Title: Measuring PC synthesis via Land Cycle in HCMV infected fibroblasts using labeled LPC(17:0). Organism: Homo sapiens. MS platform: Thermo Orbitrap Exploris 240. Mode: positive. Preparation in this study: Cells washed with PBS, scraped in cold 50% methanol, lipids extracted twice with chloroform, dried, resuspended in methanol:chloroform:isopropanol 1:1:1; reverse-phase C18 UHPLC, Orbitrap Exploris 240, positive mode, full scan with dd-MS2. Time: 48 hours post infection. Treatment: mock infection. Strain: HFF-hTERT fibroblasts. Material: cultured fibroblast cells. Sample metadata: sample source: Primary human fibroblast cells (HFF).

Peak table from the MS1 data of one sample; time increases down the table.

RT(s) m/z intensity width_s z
833 766.7427 3.0e5 4 1
833 771.6982 2.8e5 4 1
833 850.8363 2.7e5 4 1
833 1429.2404 1.0e5 16 1
833 441.2976 7.7e4 232 -
833 759.6981 6.7e4 4 -
833 888.8517 6.6e4 4 1
833 1086.0020 6.6e4 5 -
833 1514.3372 6.1e4 14 -
833 809.7140 5.5e4 3 -
834 1014.9412 2.0e5 7 -
834 1000.9045 1.2e5 7 1
834 804.7584 9.8e4 5 1
834 1084.9987 6.0e4 7 -
834 810.7172 5.0e4 3 -
835 1099.0355 9.7e4 8 1
836 1015.9443 1.3e5 9 -
837 976.9254 4.7e4 10 -
838 924.8727 2.0e5 4 1
838 1008.9671 9.4e4 5 1
838 929.8279 6.1e4 5 -
839 920.8993 7.0e4 7 1
839 1004.9933 4.9e4 6 -
839 1239.8442 8.5e4 4 2
839 1431.2523 8.1e4 16 1
840 955.8441 1.2e5 5 1
841 950.8888 3.9e5 5 1
841 1034.9824 2.2e5 5 1
841 1031.0091 6.4e4 5 1
842 946.9145 9.6e4 5 1
843 976.9043 1.5e5 6 1
843 1060.9984 5.5e4 5 1
844 838.8363 5.6e5 5 1
844 754.7428 4.0e5 5 1
844 824.8220 1.1e5 4 1
844 775.6719 9.3e4 4 1
844 796.7898 8.5e4 5 -
845 1040.9561 6.0e4 7 -
846 801.6876 2.4e5 5 1
846 822.8052 2.4e5 6 1
846 807.7690 1.3e5 5 -
846 1548.4403 8.0e4 3 -
846 853.7008 5.8e4 3 -
846 907.2586 5.5e4 76 1
847 850.8362 3.2e5 6 1
847 836.8204 8.6e4 7 1
847 763.7304 5.4e4 12 -
847 707.3549 5.1e4 42 -
848 964.9258 1.2e5 6 1
848 1276.8538 7.0e4 4 2
848 1049.0193 6.5e4 3 1
848 862.8362 5.5e4 5 -
848 1075.0359 1.4e5 7 1
850 990.9414 2.1e5 7 1
850 995.8964 5.3e4 5 1
851 806.7740 7.7e4 6 -
852 788.6160 6.6e5 5 -
852 209.1172 6.0e5 119 -
852 786.6000 5.0e5 4 -
852 904.8321 1.4e5 12 -
852 906.8474 8.9e4 4 -
852 890.8675 5.4e4 4 -
852 1016.9568 1.6e5 7 1
852 1101.0514 9.2e4 7 1
852 1457.2710 7.3e4 12 1
852 1003.9235 5.8e4 4 -
852 1002.9202 5.4e4 7 -
853 546.3595 6.9e4 164 -
853 1241.0210 4.7e4 3 -
855 1314.3632 1.2e5 4 2
856 1042.9722 5.6e4 7 1
856 1028.9355 5.0e4 4 1
857 794.7741 6.2e4 8 -
857 773.7137 5.1e4 6 -
857 878.8672 6.9e4 9 1
857 795.7776 5.1e4 4 -
857 787.7295 4.6e4 4 -
858 799.7294 7.4e4 7 -
860 1459.2826 5.5e4 23 -
860 532.4479 5.0e4 82 -
860 952.9037 4.7e4 4 -
862 948.9308 5.2e4 7 -
862 1350.8717 6.5e4 3 2
863 978.9197 5.4e4 5 1
866 1004.9356 7.4e4 5 1
866 1485.3018 4.7e4 19 1
867 1281.0522 4.3e5 4 1
867 1365.1459 2.0e5 4 1
867 1286.0075 1.2e5 4 1
867 1351.1309 7.3e4 3 -
867 992.9572 6.1e4 5 1
868 866.8674 3.6e5 5 1
869 787.7294 4.1e5 5 1
869 369.3515 3.1e5 5 1
869 782.7741 2.2e5 5 1
869 1388.3820 1.1e5 4 2
869 803.7033 6.4e4 4 -
869 852.8518 4.9e4 4 -
871 808.7897 1.4e5 4 1
871 813.7452 1.2e5 5 1
871 892.8832 9.3e4 5 1
872 835.2374 5.5e4 65 -
876 1425.3915 8.7e4 3 1
876 1425.8907 7.3e4 6 2
876 762.2162 5.4e4 41 -
881 1462.4012 8.4e4 4 1
882 1463.8997 1.4e5 3 1
883 1263.1866 1.3e5 5 1
884 369.3515 9.3e4 4 -
884 904.8315 8.4e4 77 -
884 878.8164 7.7e4 42 -
884 761.5877 6.5e4 5 -
884 504.3126 5.2e4 79 -
885 1006.9512 6.8e4 5 1
885 962.9095 6.2e4 51 -
888 1032.9668 9.3e4 3 1
888 1499.4087 5.0e4 4 2
891 668.5821 4.7e4 137 -
892 665.5691 6.4e4 20 -
894 1536.9187 1.1e5 3 2
900 1574.4285 8.6e4 5 2
904 681.4831 5.0e4 254 -
905 1611.4367 1.0e5 4 1
905 1611.9372 8.3e4 5 1
905 1034.9826 4.7e4 4 -
907 209.1172 6.6e5 49 -
908 1331.2498 2.4e5 4 1
908 1416.3469 8.3e4 4 1
908 1336.2052 5.3e4 4 -
908 1415.3435 5.3e4 5 -
909 497.3815 1.2e5 237 -
909 762.2162 5.2e4 39 -
910 1648.4477 5.1e4 6 2
914 1686.4568 5.2e4 4 -
916 1685.9567 5.9e4 4 -
920 1722.9671 8.0e4 3 1
926 907.2586 4.9e4 36 -
928 1796.9837 5.8e4 4 -
931 349.2588 5.2e4 24 -
931 966.8473 4.7e4 92 -
932 1399.3122 9.2e4 5 1
935 415.2728 4.5e4 10 -
940 685.4350 5.9e4 94 -
943 904.8300 6.5e4 3 -
945 209.1172 6.6e5 43 -
950 930.8469 5.4e4 44 1
954 968.8628 4.9e4 79 -
954 945.8662 4.8e4 28 -
954 904.8316 8.8e4 32 -
954 690.4992 4.6e4 43 -
955 258.2701 8.2e4 69 -
955 988.9244 6.1e4 14 -
962 470.2230 6.6e4 40 -
970 835.2375 5.5e4 351 -
973 307.2801 4.6e4 12 -
975 762.2161 5.4e4 22 -
977 904.8307 9.3e4 7 -
980 536.3371 5.0e4 58 -
981 540.5349 4.8e4 39 -
982 371.3155 6.6e4 16 -
988 559.4930 7.2e4 38 -
990 904.8308 7.4e4 10 -
991 548.3945 5.2e4 25 -
991 495.2716 4.5e4 135 -
994 209.1172 6.9e5 47 -
995 878.7276 4.7e4 104 -
999 445.2697 4.8e4 79 -
1000 904.8309 6.8e4 12 -
1001 401.1844 6.7e4 73 -
1004 439.1882 5.7e4 53 -
1007 587.4557 5.9e4 44 -
1009 467.1651 1.1e5 124 -
1009 904.8315 8.0e4 12 -
1015 580.4053 4.6e4 35 -
1018 678.3632 6.5e4 45 -
1019 210.1205 1.2e5 473 -
1019 794.4465 5.1e4 47 -
1019 954.8470 4.6e4 12 -
1021 531.2716 1.7e5 439 -
1021 517.4466 1.2e5 158 1
1021 904.8294 7.4e4 8 -
1023 417.1439 7.9e4 222 -
1025 472.2175 1.0e5 451 -
1026 532.2749 6.8e4 246 -
1026 341.3049 4.9e4 270 -
1027 626.2330 5.5e4 79 -
1028 405.2101 7.8e4 167 -
1028 904.8312 7.0e4 7 -
1028 429.0887 4.8e4 291 -
1028 499.1832 6.9e4 65 -
1029 469.2196 1.9e5 442 -
1029 665.3081 9.2e4 295 -
1029 988.9227 6.4e4 40 1
1030 419.2428 2.0e5 453 -
1031 946.8788 6.6e4 8 -
1031 593.4659 5.3e4 14 -
1032 443.2312 5.8e4 85 -
1034 413.1931 5.2e4 118 -
1034 276.1957 4.6e4 30 -
1035 944.8631 6.6e4 39 -
1037 396.3320 8.9e4 371 -
1037 502.3526 3.7e5 464 -
1037 550.3526 2.0e5 468 -
1037 756.6975 5.7e4 81 -
1037 505.3272 4.8e4 22 -
1037 461.2897 4.7e4 157 -
1039 676.5561 5.9e4 76 -
1041 437.2726 2.4e5 588 -
1042 424.2175 1.8e5 490 -
1042 962.9083 6.5e4 81 -
1042 666.3115 4.9e4 95 -
1043 726.4358 4.9e4 95 -
1044 726.3688 7.5e4 111 -
1044 214.2165 4.6e4 45 -
1045 400.1811 5.2e5 459 -
1045 258.2701 1.0e5 35 -
1045 554.3474 8.3e4 37 1
1045 461.3090 6.9e4 160 -
1045 449.1546 5.0e4 70 -
1046 426.3425 6.8e4 55 -
1046 457.1364 1.3e5 124 1
1046 768.7066 5.6e4 22 -
1046 485.1587 4.9e4 219 -
1047 453.2247 2.2e5 476 -
1047 569.3665 2.0e5 394 -
1047 904.8319 8.3e4 37 -
1047 918.8468 5.0e4 85 -
1047 954.8471 5.0e4 83 -
1050 381.2975 9.1e4 244 -
1050 455.1676 4.6e4 106 -
1051 628.5507 4.2e5 435 -
1051 656.5820 4.1e5 495 1
1051 372.3472 4.9e4 271 -
1051 521.3665 1.5e5 371 -
1051 684.3218 8.7e4 226 -
1051 660.3528 8.0e4 179 -
1051 532.3632 7.2e4 178 -
1051 312.3260 6.6e4 201 -
1051 441.1883 6.4e4 137 -
1052 409.1621 1.5e5 445 -
1052 503.4135 7.4e4 122 -
1052 757.3549 5.6e4 78 -
1052 447.3468 5.1e4 77 -
1053 279.1590 1.8e5 592 -
1053 725.3654 1.4e5 361 -
1053 878.8159 7.3e4 29 -
1054 526.3162 2.3e5 362 -
1054 464.2642 1.5e5 470 -
1054 399.3662 9.2e4 189 -
1054 431.2428 7.5e4 287 -
1054 499.4033 5.0e4 67 -
1054 425.1360 4.7e4 130 -
1055 663.6113 6.2e4 184 -
1056 419.2621 1.6e5 496 -
1056 707.3546 6.9e4 18 1
1057 471.2141 2.7e5 476 -
1057 382.1706 1.6e5 408 -
1057 962.9082 5.8e4 97 -
1058 490.2280 2.7e5 437 -
1059 811.7569 5.9e4 21 -
1059 536.3370 5.5e4 168 -
1059 773.3650 5.3e4 85 -
1059 972.8940 4.6e4 27 -
1060 381.1672 6.8e5 508 -
1060 341.1746 5.4e4 158 -
1060 508.1918 4.8e4 122 -
1060 410.1655 4.7e4 96 -
1060 377.2151 2.5e5 574 -
1060 428.1760 8.5e4 245 -
1060 466.1448 7.8e4 65 -
1060 906.8469 5.8e4 43 -
1060 341.3049 5.2e4 205 -
1062 349.2948 6.9e4 310 -
1064 442.2280 3.7e5 470 -
1064 442.2951 8.9e4 294 -
1064 767.4119 5.3e4 11 -
1065 685.6165 1.2e5 149 1
1065 488.3006 8.0e4 123 -
1065 485.2725 2.0e5 497 1
1065 460.3057 1.7e5 380 -
1066 454.2281 7.6e4 314 -
1067 448.2693 1.3e5 423 -
1068 427.1726 2.9e5 419 -
1068 720.4100 7.2e4 118 -
1068 668.5820 5.0e4 153 -
1069 562.4100 2.5e5 408 1
1069 484.1553 2.0e5 187 -
1069 610.4099 1.2e5 278 1
1069 702.3995 8.0e4 176 -
1069 596.3580 5.0e4 113 -
1070 568.3631 4.4e5 450 -
1070 494.4113 1.4e5 401 -
1070 517.2195 7.9e4 87 1
1070 728.6667 7.8e4 177 -
1070 988.9229 5.6e4 62 -
1070 963.9130 5.1e4 95 -
1071 744.4464 4.9e4 37 -
1072 295.1902 4.7e4 99 -
1074 412.1885 6.9e4 84 -
1075 527.3196 8.6e4 321 -
1076 683.3184 1.8e5 342 -
1076 503.3559 1.3e5 427 -
1076 763.7279 5.0e4 148 -
1076 465.2676 5.0e4 200 -
1077 520.3632 4.4e5 434 -
1077 904.8313 5.9e4 15 -
1077 574.2022 5.4e4 65 -
1078 576.4174 5.1e4 164 -
1079 478.3162 6.0e5 565 -
1079 484.2691 5.8e5 616 -
1079 573.4916 5.4e4 103 -
1079 491.2311 5.1e4 129 -
1079 359.2046 3.0e5 686 -
1080 601.5232 1.2e5 243 -
1080 341.2685 8.9e4 237 -
1080 579.2715 6.4e4 92 -
1081 478.3890 5.2e5 463 -
1081 479.3196 1.9e5 445 -
1081 514.3949 9.8e4 314 -
1082 878.8157 7.0e4 39 -
1083 392.2877 6.4e5 856 -
1083 418.2588 5.5e5 668 -
1083 398.3629 3.2e5 566 -
1084 526.2022 1.2e5 163 -
1084 786.4930 5.2e4 110 -
1084 568.2490 5.0e4 92 -
1085 377.1959 1.3e5 389 -
1085 762.4567 5.7e4 236 -
1086 642.3422 9.6e4 32 -
1086 762.2163 5.5e4 34 -
1086 228.2321 5.0e4 84 -
1086 630.5572 4.9e4 171 -
1087 450.3577 2.6e5 512 -
1087 464.3733 1.2e5 376 -
1087 904.8314 8.0e4 17 -
1087 382.3163 5.3e4 75 -
1088 946.8783 5.2e4 56 -
1088 906.8468 4.7e4 20 -
1088 258.2701 8.5e4 59 -
1090 422.2173 1.9e5 406 -
1092 401.1846 6.6e4 39 -
1093 506.3111 5.5e4 93 -
1094 506.3474 7.2e4 177 -
1096 574.3161 6.9e4 201 1
1097 225.1961 8.2e4 131 -
1099 413.1931 4.6e4 232 -
1100 277.1797 6.5e4 10 -
1100 804.5035 5.2e4 337 -
1101 752.3996 5.1e4 218 -
1102 947.8817 4.6e4 11 -
1103 395.2257 3.2e5 545 -
1104 878.8171 5.2e4 5 -
1106 479.3923 1.7e5 362 -
1106 548.3945 5.5e4 26 -
1106 548.3581 1.1e5 147 -
1107 520.4359 1.2e5 400 -
1107 904.8310 7.2e4 20 -
1108 608.4367 4.7e4 20 -
1109 493.2584 7.3e4 314 -
1115 401.1846 5.5e4 14 -
1123 904.8309 5.9e4 16 -
1128 335.2791 7.6e4 94 -
1129 451.3610 9.2e4 182 -
1129 954.8471 4.6e4 122 -
1129 512.2642 5.2e4 124 -
1134 339.3450 1.1e5 392 -
1134 394.1780 6.5e4 26 -
1136 357.3183 9.2e4 237 -
1136 968.8629 5.0e4 9 -
1137 878.8160 6.3e4 28 -
1138 285.1539 5.1e4 50 -
1138 420.3189 5.0e4 49 -
1141 551.3561 8.7e4 197 -
1143 968.8626 4.9e4 35 -
1144 423.2205 5.4e4 59 -
1145 516.3318 1.2e5 371 -
1145 420.3448 7.9e4 76 -
1146 904.8318 7.0e4 12 -
1146 593.4658 5.2e4 237 -
1147 878.8148 5.1e4 3 -
1148 455.1676 4.9e4 116 -
1150 489.4153 5.1e4 189 -
1150 485.3877 4.5e4 32 -
1154 878.8150 5.2e4 9 -
1158 762.2163 4.6e4 85 -
1161 838.7846 4.7e4 51 -
1161 904.8300 5.0e4 9 -
1161 972.8940 4.6e4 30 -
1164 212.2009 4.8e4 46 -
1166 465.3767 4.7e4 48 -
1168 878.8168 7.6e4 29 -
1170 258.2701 7.9e4 105 -
1172 904.8303 6.1e4 10 -
1172 596.3579 5.1e4 32 -
1173 988.9226 5.7e4 68 -
1173 521.4393 4.7e4 431 -
1175 904.8302 5.8e4 6 -
1175 942.8472 5.7e4 6 -
1184 629.5542 1.9e5 133 -
1184 410.3476 9.3e4 210 -
